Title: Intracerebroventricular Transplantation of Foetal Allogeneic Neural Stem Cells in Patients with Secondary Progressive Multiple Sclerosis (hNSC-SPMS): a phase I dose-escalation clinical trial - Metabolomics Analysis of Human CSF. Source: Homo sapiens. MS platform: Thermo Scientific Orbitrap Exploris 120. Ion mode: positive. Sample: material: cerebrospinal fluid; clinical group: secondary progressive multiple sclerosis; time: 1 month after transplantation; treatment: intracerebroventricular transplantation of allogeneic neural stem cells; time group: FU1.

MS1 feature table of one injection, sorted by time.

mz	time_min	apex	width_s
119.086	1.53	4.6e5	22
112.520	1.53	6.3e4	11
171.993	1.54	3.3e5	43
141.091	1.54	8.6e4	60
119.528	1.54	7.5e4	11
119.029	1.54	7.2e4	2
140.996	1.54	5.6e4	31
167.963	1.55	1.9e5	52
154.967	1.55	7.4e4	53
113.528	1.55	6.0e4	12
241.884	1.55	5.0e4	33
371.316	1.56	5.1e4	59
100.076	1.56	6.9e5	23
142.959	1.56	1.1e5	42
178.975	1.56	6.5e4	40
266.884	1.57	6.4e4	15
166.086	1.57	8.2e4	1
115.964	1.57	1.2e5	11
362.226	1.57	8.0e4	67
89.011	1.57	5.9e4	19
185.983	1.58	9.7e4	35
115.017	1.58	4.9e4	7
87.092	1.58	4.7e4	23
276.897	1.59	1.2e5	32
157.974	1.59	1.2e5	31
101.012	1.59	5.2e4	8
152.951	1.59	4.8e4	48
176.972	1.60	4.0e5	41
142.962	1.60	1.3e5	59
160.972	1.60	7.2e4	25
125.071	1.60	7.0e4	13
166.086	1.60	6.4e4	7
171.102	1.60	5.2e4	3
193.977	1.60	4.7e4	4
144.957	1.60	4.7e4	49
90.507	1.61	2.6e5	3
197.001	1.62	8.7e4	44
259.894	1.62	5.8e4	19
99.044	1.62	1.3e5	56
241.216	1.63	7.3e4	6
